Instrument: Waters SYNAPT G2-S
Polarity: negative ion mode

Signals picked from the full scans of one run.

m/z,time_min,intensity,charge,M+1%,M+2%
255.234,0.31,3.0e2,-,-,-
194.905,0.42,3.2e2,-,-,-
264.928,0.54,1.1e3,-,-,-
180.912,0.59,3.7e3,-,-,-
248.897,0.59,2.5e3,-,-,-
112.985,0.64,4.6e3,-,-,-
148.949,0.64,2.0e3,-,-,-
145.098,0.64,1.2e3,-,-,-
135.030,0.65,5.4e3,-,-,-
165.040,0.65,4.9e3,-,-,-
154.018,0.65,6.4e2,-,-,-
152.002,0.67,5.5e3,-,-,-
191.056,0.67,5.0e3,-,-,-
451.107,0.67,4.8e3,1,28,-
665.209,0.67,4.3e3,-,-,-
124.991,0.67,3.5e3,-,-,-
300.038,0.67,3.4e3,-,-,-
215.032,0.67,2.8e3,-,-,-
711.213,0.67,2.8e3,-,-,-
835.277,0.67,2.0e3,-,-,-
182.013,0.67,1.6e3,-,-,-
256.049,0.67,1.5e3,-,-,-
286.058,0.67,1.2e3,-,-,-
220.081,0.67,1.1e3,-,-,-
143.035,0.67,1.1e3,-,-,-
221.066,0.67,1.0e3,-,-,-
217.030,0.67,9.8e2,-,-,-
233.042,0.67,8.8e2,-,-,-
281.087,0.67,7.5e2,-,-,-
763.183,0.69,5.6e3,-,-,-
387.112,0.69,5.5e3,1,17,-
117.019,0.69,4.4e3,-,-,-
503.158,0.69,2.4e3,-,-,-
144.030,0.69,2.4e3,-,-,-
223.044,0.69,1.9e3,-,-,-
549.163,0.69,1.9e3,-,-,-
628.171,0.69,1.8e3,-,-,-
225.051,0.69,9.4e2,-,-,-
175.013,0.69,8.2e2,-,-,-
247.045,0.69,5.9e2,-,-,-
240.054,0.69,5.1e2,-,-,-
259.012,0.69,4.8e2,-,-,-
173.057,0.71,4.4e3,-,-,-
111.020,0.71,4.4e3,-,-,-
209.030,0.71,4.2e3,-,-,-
273.028,0.71,4.0e3,-,-,-
146.046,0.71,2.0e3,-,-,-
119.035,0.71,1.4e3,-,-,-
747.262,0.71,1.4e3,-,-,-
241.980,0.71,1.2e3,-,-,-
207.050,0.71,1.2e3,-,-,-
267.071,0.71,7.5e2,-,-,-
298.024,0.71,7.2e2,-,-,-
251.034,0.71,7.1e2,-,-,-
187.109,0.71,6.8e2,-,-,-
351.097,0.72,3.2e3,-,-,-
258.025,0.72,3.2e3,-,-,-
243.017,0.72,2.7e3,-,-,-
159.030,0.72,2.6e3,-,-,-
106.980,0.72,2.4e3,-,-,-
254.033,0.72,2.2e3,-,-,-
158.046,0.72,1.9e3,-,-,-
337.076,0.72,1.6e3,-,-,-
163.061,0.72,1.6e3,-,-,-
291.065,0.72,1.4e3,-,-,-
313.067,0.72,7.2e2,-,-,-
162.022,0.72,6.3e2,-,-,-
353.068,0.72,6.2e2,-,-,-
236.022,0.72,5.0e2,-,-,-
188.056,0.74,1.7e3,-,-,-
157.014,0.74,9.3e2,-,-,-
178.017,0.74,7.1e2,-,-,-
206.012,0.74,4.2e2,-,-,-
356.040,0.74,4.0e2,-,-,-
187.072,0.77,4.1e3,-,-,-
235.040,0.77,3.5e3,-,-,-
252.054,0.77,2.2e3,-,-,-
492.958,0.77,1.5e3,-,-,-
111.224,0.77,9.1e2,-,-,-
111.253,0.77,4.6e2,-,-,-
435.955,0.79,5.0e3,-,-,-
650.980,0.79,9.3e2,-,-,-
191.413,0.79,8.2e2,-,-,-
245.030,0.79,7.5e2,-,-,-
152.986,0.79,7.0e2,-,-,-
473.911,0.79,6.7e2,-,-,-
191.387,0.79,6.5e2,-,-,-
111.239,0.79,5.7e2,-,-,-
331.945,0.79,5.0e2,-,-,-
613.016,0.79,5.0e2,-,-,-
191.339,0.79,4.8e2,-,-,-
442.981,0.80,3.3e3,1,14,-
458.956,0.80,2.4e3,-,-,-
208.028,0.80,1.8e3,-,-,-
635.004,0.80,1.6e3,-,-,-
427.007,0.80,1.5e3,-,-,-
261.007,0.80,1.3e3,-,-,-
331.125,0.80,1.2e3,-,-,-
310.968,0.80,8.9e2,-,-,-
191.226,0.80,7.6e2,-,-,-
